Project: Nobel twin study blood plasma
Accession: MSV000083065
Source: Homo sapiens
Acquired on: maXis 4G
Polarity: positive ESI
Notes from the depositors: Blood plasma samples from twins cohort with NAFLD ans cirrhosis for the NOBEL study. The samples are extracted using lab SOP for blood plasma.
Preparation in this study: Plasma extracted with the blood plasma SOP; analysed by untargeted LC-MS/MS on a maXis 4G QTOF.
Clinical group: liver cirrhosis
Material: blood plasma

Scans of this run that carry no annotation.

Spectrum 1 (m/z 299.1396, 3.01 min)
Strong (over 25%) at m/z 225.1042 299.1420.
Weak (up to 25%) at m/z 128.0523 145.0535 169.0135 187.1367 195.1159 198.1124 199.1219 207.0345 211.1181 212.0976 213.1052 219.9910 223.0849 223.8242 224.9436 243.1062 256.0975 262.1055 271.1425 280.2406.

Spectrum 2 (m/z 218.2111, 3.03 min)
Strong (over 25%) at m/z 218.2130.
Weak (up to 25%) at m/z 78.9984 88.0763 106.0854 118.0546 119.0822 130.0635 131.0014 136.9327 137.0579 152.9882 158.0119 158.9700 166.0140 174.0261 179.0518 180.9697 193.0382 194.0028 216.0986.

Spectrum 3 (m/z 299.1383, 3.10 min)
Strong (over 25%) at m/z 299.1404.
Weak (up to 25%) at m/z 95.0841 124.9960 154.9858 167.1515 179.0196 197.0817 198.1132 207.0356 211.1178 213.1045 222.0916 227.1129 239.0474 239.1213 247.0847 257.1328 266.2578 267.1295 269.9434 277.1022 297.1790.

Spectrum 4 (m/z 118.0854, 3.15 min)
Strong (over 25%) at m/z 118.0857.
Weak (up to 25%) at m/z 79.0177 100.0357 100.0727 107.0209.

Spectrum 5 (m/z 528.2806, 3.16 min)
Strong (over 25%) at m/z 86.0953 132.1008 166.0597 173.1282 251.1500 397.6894 453.7247 462.7373 498.4946 507.5039 526.5104 528.2768.
Weak (up to 25%) at m/z 130.0623 133.1047 201.1156 234.1268 243.1278 317.1469 397.2019 448.7367 479.1184 522.2183.

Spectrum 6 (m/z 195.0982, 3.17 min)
Strong (over 25%) at m/z 135.0438 195.0968.
Weak (up to 25%) at m/z 116.0584 132.0323 136.0480 138.0674 138.1022 165.9439 191.0053.

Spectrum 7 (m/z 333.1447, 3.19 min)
Strong (over 25%) at m/z 331.1957 333.1469.
Weak (up to 25%) at m/z 98.0575 127.0596 146.0665 148.0734 149.0148 172.0753 173.0804 174.0917 181.0906 182.0654 191.0783 191.1210 216.1013 233.1159 239.0873 243.1537 267.0060 269.1293 292.9006 315.1427.

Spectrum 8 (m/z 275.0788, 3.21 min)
Strong (over 25%) at m/z 275.0760.
Weak (up to 25%) at m/z 98.9881 114.9508 135.1190 137.0609 148.0773 181.1228 197.1573 199.1346 205.1063 213.0232 232.9940 233.1147 233.1521 235.0862 256.0283 260.1524.

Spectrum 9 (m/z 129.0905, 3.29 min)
Strong (over 25%) at m/z 129.0914.
Weak (up to 25%) at m/z 83.0844 84.0800 91.0533 93.0670.

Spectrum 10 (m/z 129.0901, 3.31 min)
Strong (over 25%) at m/z 129.0899.
Weak (up to 25%) at m/z 84.0807 104.0018 107.0111 111.0806 116.9323 118.0334 119.0009.

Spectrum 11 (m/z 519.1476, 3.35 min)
Strong (over 25%) at m/z 343.1155 519.1517.
Weak (up to 25%) at m/z 133.0719 229.0476 231.0892 247.9307 268.9677 332.0734 340.0935 344.1172 345.1189 351.0684 356.0652 394.2891 397.0333 430.9135 441.0403 443.1160 451.5193 452.0003 498.4807 507.4880.

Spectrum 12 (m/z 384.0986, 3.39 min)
Strong (over 25%) at m/z 384.1005.
Weak (up to 25%) at m/z 142.0929 150.0941 160.9930 166.0432 178.1163 183.1053 199.1284 215.0392 218.0053 229.1966 238.1114 247.0009 253.1026 264.1235 310.0139 320.1287 321.1297 326.1045 331.2091 371.0504 382.0805.

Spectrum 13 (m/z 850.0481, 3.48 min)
Strong (over 25%) at m/z 808.0011.
Weak (up to 25%) at m/z 220.9831 228.9111 234.9554 248.9144 310.1394 373.3102 376.9986 394.1712 431.9526 440.2353 522.0670 541.9920 543.9570 563.9564 642.2811 675.9885 722.9230 787.0628 807.8962 808.9929 850.0453.

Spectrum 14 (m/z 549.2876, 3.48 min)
Strong (over 25%) at m/z 187.1485 220.1791 220.9708 526.9955 549.2863.
Weak (up to 25%) at m/z 95.0091 113.9674 130.0803 131.0856 222.1409 229.1570 229.9199 298.2635 325.0732 347.0260 384.1370 408.3514 438.9502 495.2115 507.4995 508.0099 529.0146.

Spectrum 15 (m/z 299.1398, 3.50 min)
Strong (over 25%) at m/z 299.1401.
Weak (up to 25%) at m/z 151.1209 153.1283 161.0517 164.9300 193.1075 197.1034 211.1235 212.1326 225.1003 226.9973 237.1115 239.0936 242.0907 244.1401 257.1248 257.2520 259.0050 271.1236 271.1446 282.1158 283.1014.

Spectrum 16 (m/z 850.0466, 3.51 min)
Strong (over 25%) at m/z 807.9946.
Weak (up to 25%) at m/z 203.0514 227.9225 231.1362 245.9333 248.9155 340.9445 367.0556 399.0803 425.7478 436.8750 456.9761 647.1592 662.2892 673.1555 675.9722 676.9880 689.8583 756.0479 807.0857 809.0047 850.0483.

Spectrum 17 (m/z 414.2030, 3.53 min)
Strong (over 25%) at m/z 299.1373 300.1438.
Weak (up to 25%) at m/z 80.9459 122.0254 127.1143 188.0918 212.1265 213.1366 221.1414 223.0941 225.0974 255.0910 255.1410 271.1432 273.1260 283.9712 285.1226 293.1405 308.1277 361.1646 380.2715 396.1352.

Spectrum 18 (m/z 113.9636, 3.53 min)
Strong (over 25%) at m/z 113.9619.
Weak (up to 25%) at m/z 78.0756 90.9460 92.0134 100.9424.

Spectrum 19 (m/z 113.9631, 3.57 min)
Strong (over 25%) at m/z 113.9644.
Weak (up to 25%) at m/z 79.0184 86.0962 86.9381 95.0476.

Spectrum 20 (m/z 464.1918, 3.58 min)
Strong (over 25%) at m/z 203.0694 288.1617 464.1935.
Weak (up to 25%) at m/z 86.0948 95.0412 137.0606 180.1027 188.0484 202.1028 205.0779 211.0683 223.0588 252.9747 277.0995 289.1292 289.1619 290.1741 305.0271 367.1512 422.1781 459.0426 462.2684.

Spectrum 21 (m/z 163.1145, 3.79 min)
Strong (over 25%) at m/z 163.1155.
Weak (up to 25%) at m/z 75.0241 84.9616 85.0637 103.0306 113.9623 125.0613 127.0935 141.0085 141.0531 145.1060 146.1066 147.0824 157.0423.

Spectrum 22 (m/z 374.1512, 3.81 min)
Strong (over 25%) at m/z 356.1406 357.1389 374.1475.
Weak (up to 25%) at m/z 80.9475 131.0118 138.0924 181.1204 186.0804 203.0568 206.1297 216.9088 224.1154 239.1091 257.0894 266.1647 301.1270 313.1505 315.2272 319.1896 345.1732 349.1110 357.0992.

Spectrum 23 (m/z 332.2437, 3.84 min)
Strong (over 25%) at m/z 332.2469.
Weak (up to 25%) at m/z 85.0265 86.0287 105.0125 111.0817 135.1164 144.1037 147.1204 171.0808 200.9393 215.1300 242.0739 245.9324 266.9445 268.9493 273.1772 279.0075 295.1471 297.0074 314.1232 329.9350 330.1956.

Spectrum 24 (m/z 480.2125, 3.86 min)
Strong (over 25%) at m/z 392.1991 452.2181 480.2145.
Weak (up to 25%) at m/z 136.0836 152.0734 182.0983 186.0810 197.1146 230.0467 274.8535 283.1112 284.1134 285.1140 288.3453 299.1313 302.1396 318.1639 379.1888 393.2152 435.1792 453.2172 472.8467.

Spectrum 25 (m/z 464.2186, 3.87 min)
Strong (over 25%) at m/z 297.1265 464.2220.
Weak (up to 25%) at m/z 130.0670 149.0063 166.0839 172.9932 209.0110 225.9136 265.1003 277.0821 277.1331 279.1139 322.0177 337.9309 343.1308 346.1026 360.0524 373.1045 379.1440 399.0402 409.2163 413.1838.

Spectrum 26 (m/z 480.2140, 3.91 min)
Strong (over 25%) at m/z 287.1362 299.1451 452.2155 480.2114.
Weak (up to 25%) at m/z 132.0858 152.0730 195.0844 199.1225 243.1466 269.1249 270.1234 272.1438 299.9886 300.1432 329.3147 351.0676 375.1885 379.1947 389.8604 392.2036 393.2041 453.2238.

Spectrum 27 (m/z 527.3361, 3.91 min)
Strong (over 25%) at m/z 527.3339.
Weak (up to 25%) at m/z 82.9462 133.0801 249.1436 259.9015 286.8879 294.9229 298.9308 308.9022 310.9529 351.2394 351.9047 354.9321 363.8987 380.8553 384.9401 414.3155 415.3045 441.3371 483.3403 498.9933 523.1099.

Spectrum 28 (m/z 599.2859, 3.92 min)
Strong (over 25%) at m/z 313.1588 314.1584 599.2903.
Weak (up to 25%) at m/z 169.0846 194.0901 208.1119 225.1001 227.1173 239.1129 253.1353 254.1312 271.1027 301.1566 302.1497 320.8603 392.1724 438.7869 447.1791 473.4235 517.6252 582.2598 583.2834.

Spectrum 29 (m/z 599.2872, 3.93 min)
Strong (over 25%) at m/z 225.1006 239.1161 298.1283 299.1372 301.1501 313.1547 599.2904.
Weak (up to 25%) at m/z 115.0524 140.9948 180.9296 211.0898 226.1066 238.1175 264.1051 315.1508 338.9130 376.1459 451.1266 459.1947 547.5174 581.2496 582.2690.

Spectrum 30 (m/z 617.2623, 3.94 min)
Strong (over 25%) at m/z 207.9161 224.9773 257.8827 285.1234 287.9505 289.9475 300.1432 303.1378 404.1632 408.9569 478.0011 478.1974 480.2196 540.0013 558.0118 607.7947.
Weak (up to 25%) at m/z 246.9147 393.9642 403.1331 468.9788 548.9026 598.5319.

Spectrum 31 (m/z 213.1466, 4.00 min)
Strong (over 25%) at m/z 213.1472.
Weak (up to 25%) at m/z 83.0804 84.9604 94.0776 135.0797 146.9993 147.9474 149.9401 157.0788 167.0399 167.9910 170.0089 172.9536 173.0402 176.9595 177.0896 193.0532 195.1125 197.1130 199.0225 200.8553.

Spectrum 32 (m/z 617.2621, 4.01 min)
Strong (over 25%) at m/z 225.9375 226.1074 229.9167 230.8470 239.1156 265.9401 283.1412 287.9440 313.1230 413.9760 440.1831 450.2042 452.2207 462.2369 465.1813 477.9913 478.2014 480.2220 540.0034 600.2369 604.3578 617.2660.

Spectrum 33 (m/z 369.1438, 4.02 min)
Strong (over 25%) at m/z 337.1078 369.1399.
Weak (up to 25%) at m/z 143.0924 177.0105 183.0988 197.9479 206.0042 212.0937 235.2221 237.9578 248.1615 254.1743 262.8975 277.0981 278.1506 297.0860 309.1721 338.1053 346.1732 347.3779 353.2283 367.1989.

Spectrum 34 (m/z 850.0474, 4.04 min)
Strong (over 25%) at m/z 808.0001.
Weak (up to 25%) at m/z 86.1000 162.0905 175.9892 232.9191 241.1354 255.2038 292.9172 299.1514 317.8917 349.9873 360.8465 455.1212 488.3484 533.9789 544.9621 605.2097 675.9728 676.9854 809.0106 839.9366 850.0554.

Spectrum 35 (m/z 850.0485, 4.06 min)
Strong (over 25%) at m/z 808.0037.
Weak (up to 25%) at m/z 110.0713 154.0524 162.0566 187.0299 193.9918 250.9094 299.9254 302.9345 319.9309 321.0071 375.1815 409.9469 470.5609 548.3255 655.9572 675.9277 675.9848 807.7426 809.0040 810.0176 850.0429.

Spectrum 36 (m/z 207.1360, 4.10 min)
Strong (over 25%) at m/z 207.1338.
Weak (up to 25%) at m/z 80.9461 87.0411 98.9888 103.0486 109.0611 123.0413 125.9904 147.1143 151.1035 163.0003 164.1264 189.0802 200.9935.

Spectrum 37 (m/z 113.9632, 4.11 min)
Strong (over 25%) at m/z 113.9637.
Weak (up to 25%) at m/z 85.0628 90.0048.

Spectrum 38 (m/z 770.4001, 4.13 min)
Strong (over 25%) at m/z 414.2977.
Weak (up to 25%) at m/z 119.0861 147.1147 157.1006 212.9748 219.1625 224.1321 277.0540 321.2587 339.2607 357.2883 415.3054 440.1711 442.5114 485.5092 601.5085 605.1139 608.2282 647.5323 653.1692 666.8200 678.9928.

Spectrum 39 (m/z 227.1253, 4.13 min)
Strong (over 25%) at m/z 227.1282.
Weak (up to 25%) at m/z 83.0491 84.9587 119.0041 121.0579 125.0612 145.9275 149.1310 152.0730 157.0951 165.0640 169.0137 180.0808 183.1024 185.0701 185.0919 223.0495.

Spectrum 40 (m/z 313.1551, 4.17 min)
Strong (over 25%) at m/z 123.1178 239.1120 313.1557.
Weak (up to 25%) at m/z 143.9973 147.0035 151.8654 180.1095 203.1311 210.0754 223.0854 226.1078 237.0804 246.9435 253.1255 253.1553 255.1151 269.1320 271.1527 281.1289 297.1189 297.2180 301.1448.

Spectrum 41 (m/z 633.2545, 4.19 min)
Strong (over 25%) at m/z 270.1132 271.1052 345.1477 633.2639.
Weak (up to 25%) at m/z 174.0907 213.1401 225.1062 226.0862 239.0961 240.0957 240.1178 253.1010 269.1333 299.1319 317.1386 351.1501 432.1898 454.7378 462.1635 516.4653 600.2658 616.2300.

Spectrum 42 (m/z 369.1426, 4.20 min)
Strong (over 25%) at m/z 337.1195 369.1440.
Weak (up to 25%) at m/z 123.1179 126.0197 153.0327 168.9493 196.0741 221.0517 241.9714 253.1310 283.1483 293.0658 295.2366 307.2110 310.1913 335.1338 337.6899 338.1252 346.9946 349.1819 367.2085 367.2502.

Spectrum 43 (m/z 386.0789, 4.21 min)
Strong (over 25%) at m/z 119.0599 136.0758 137.1324 386.0792.
Weak (up to 25%) at m/z 96.0927 120.0629 136.0583 156.9543 202.1037 205.0744 221.0859 224.8181 245.0430 249.1013 251.0657 306.8500 318.9460 323.1298 333.0858 344.0347 375.1138 379.0284.

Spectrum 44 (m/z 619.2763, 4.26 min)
Strong (over 25%) at m/z 228.9097 232.9234 246.9193 269.9322 290.9246 477.9945 540.0049 558.0226 573.2723 619.2728.
Weak (up to 25%) at m/z 210.9230 225.1022 229.9196 247.9357 254.9217 287.9482 324.9669 393.9849 413.9717 540.2441 584.2609 584.2932.

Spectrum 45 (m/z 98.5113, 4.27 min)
Strong (over 25%) at m/z 87.0022 96.0095.
Weak (up to 25%) at m/z 82.9944.

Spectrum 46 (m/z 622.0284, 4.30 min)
Strong (over 25%) at m/z 622.0289.
Weak (up to 25%) at m/z 212.9140 227.9312 228.9124 229.9226 245.9405 246.9182 267.9445 269.9373 274.9321 287.9467 289.9397 290.9254 291.9401 309.9480 331.9535 352.9416 413.9791 477.9838 540.0043 554.2533 558.0129.

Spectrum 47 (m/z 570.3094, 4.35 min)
Strong (over 25%) at m/z 570.3138.
Weak (up to 25%) at m/z 115.0787 149.1333 161.0965 164.9239 165.0878 202.1715 255.2098 365.2764 366.2812 394.3085 412.3278 413.3290 430.3261 431.3353 472.3427 473.3403 490.3287 510.2943 511.2868 512.3011 568.3357.

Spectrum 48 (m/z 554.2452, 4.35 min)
Strong (over 25%) at m/z 320.9197 536.2328 554.2410.
Weak (up to 25%) at m/z 76.0396 123.1166 133.1067 156.9284 181.0990 256.8232 271.7490 312.9624 392.1324 406.9948 415.9021 444.1641 450.7957 481.2971 500.2186 521.2397 538.2222 538.4985 541.0145.

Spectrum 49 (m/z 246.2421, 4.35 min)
Strong (over 25%) at m/z 246.2442.
Weak (up to 25%) at m/z 80.9462 88.0783 106.0869 123.0765 123.1210 124.0872 127.1140 133.0985 139.0313 141.0900 162.0106 168.9873 175.0306 185.1555 187.0855 222.9663 228.2330 228.2783 230.1835 238.0921 239.1260.

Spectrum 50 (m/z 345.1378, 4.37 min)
Strong (over 25%) at m/z 201.0471 203.0438.
Weak (up to 25%) at m/z 85.0863 102.0579 127.0368 131.0904 136.0766 140.8648 140.9149 156.0925 166.0797 177.9420 191.0218 243.0797 246.9546 251.0384 256.0461 257.9774 260.0215 283.2662 312.9870 338.9632.

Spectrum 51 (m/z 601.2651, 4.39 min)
Strong (over 25%) at m/z 197.1043 239.1191 299.1427 464.2261 583.2886 601.2693.
Weak (up to 25%) at m/z 161.0040 211.0816 220.0135 251.1209 267.1143 271.1062 271.2093 278.9233 283.1180 297.1219 300.1421 367.1444 420.2047 486.2654 583.2479 599.2476.

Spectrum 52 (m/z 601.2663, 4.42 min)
Strong (over 25%) at m/z 297.1219 299.1392 601.2684.
Weak (up to 25%) at m/z 178.0771 192.0803 207.0898 212.0890 225.1068 241.1337 267.1189 271.1425 283.1097 285.1246 288.1448 298.1303 300.1382 464.2285 486.2586 583.2506 584.2556 599.2477 599.2815.

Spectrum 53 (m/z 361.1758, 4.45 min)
Strong (over 25%) at m/z 231.1185 321.0034 361.1719.
Weak (up to 25%) at m/z 87.0457 102.0886 120.0101 185.1097 232.1251 237.0688 269.1330 285.1165 285.1732 291.8891 298.2068 300.9626 301.1525 307.1107 315.1331 344.9809 359.2072 359.2407 359.2705.

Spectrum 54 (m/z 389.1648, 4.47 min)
Strong (over 25%) at m/z 165.0713 167.0133 167.0855 201.0451 203.0434.
Weak (up to 25%) at m/z 131.0013 140.0828 149.0381 161.1367 204.0215 241.0670 246.1181 249.0425 250.1696 263.0990 267.9627 301.1558 319.9758 327.0560 332.9116 333.0899 337.0053.

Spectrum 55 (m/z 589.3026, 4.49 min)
Strong (over 25%) at m/z 346.1922 464.2197 589.3042.
Weak (up to 25%) at m/z 271.1419 299.1402 332.1711 333.1817 334.1907 347.2064 348.1981 392.1968 393.2028 404.2001 406.2145 421.2300 465.2241 466.2321 495.3001 538.1946 551.2911 586.2778 587.2616.

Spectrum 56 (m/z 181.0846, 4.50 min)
Strong (over 25%) at m/z 181.0843.
Weak (up to 25%) at m/z 79.0546 85.0628 97.9699 101.0996 109.0660 121.0252 137.0333 139.0027 139.9611 140.0217 140.9589 141.9573 142.9670 147.1138 148.0468 148.9757 153.0545 157.0283 157.9740 159.9719 164.0723.

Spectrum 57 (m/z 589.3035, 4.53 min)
Strong (over 25%) at m/z 333.1863 346.1932 464.2207 465.2261 587.2853 589.3055.
Weak (up to 25%) at m/z 300.1235 301.1527 334.1832 347.1938 348.2108 356.2702 374.1726 393.1985 404.1948 405.1984 406.2165 421.2385 447.2154 448.2210 466.2290 586.2854.

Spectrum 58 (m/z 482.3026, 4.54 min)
Strong (over 25%) at m/z 337.2526 339.2660 355.2674 356.2697 373.2765 428.2784 446.2819 464.2822.
Weak (up to 25%) at m/z 137.0609 150.9659 173.1330 187.1137 188.1495 189.1681 214.0984 252.0502 319.2433 338.2539 374.2715 391.3080 410.2653 411.2743.

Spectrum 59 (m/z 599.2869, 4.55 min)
Strong (over 25%) at m/z 225.1010 299.1369 599.2887.
Weak (up to 25%) at m/z 209.1096 211.0831 226.1075 239.1185 241.1348 253.1316 267.1128 285.1186 286.1336 287.1371 296.1242 300.1414 301.1557 313.1556 347.1216 420.1666 464.2827 582.2634 583.2669.

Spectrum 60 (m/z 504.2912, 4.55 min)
Strong (over 25%) at m/z 430.2922.
Weak (up to 25%) at m/z 106.0508 147.1148 180.9382 227.1537 229.1576 259.1659 268.9981 279.9490 324.9025 345.0886 356.9540 389.1754 412.9919 419.2079 424.9040 431.2971 442.9694 448.3060 466.0495 487.2928 490.2824.

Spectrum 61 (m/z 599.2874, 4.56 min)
Strong (over 25%) at m/z 299.1396 303.1353 599.2886.
Weak (up to 25%) at m/z 170.0965 197.1086 211.1212 212.1347 225.1006 240.1248 244.1178 253.1313 254.1464 271.1446 285.1245 287.1422 300.1444 301.1200 301.1514 302.1204 582.2540 583.2585 584.2676.

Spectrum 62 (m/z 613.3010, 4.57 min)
Strong (over 25%) at m/z 197.1025 225.1012 299.1366 301.1589 313.1532 314.1569 435.1972 582.2534 584.2623 596.2719 613.2928.
Weak (up to 25%) at m/z 213.1004 239.1183 272.1472 296.0887 300.1458 301.1260 371.1910 380.6891 404.1700 436.2001 590.0343.

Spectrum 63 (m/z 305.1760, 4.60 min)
Strong (over 25%) at m/z 133.1085 145.0536 191.0676 241.0781 254.9925 257.2270 259.1103 262.1175 276.1390 303.1953.
Weak (up to 25%) at m/z 99.0430 117.9356 143.0947 172.0701 185.1320 220.1016 229.1122 237.0967 248.7830 276.7083 277.1361 289.1488.
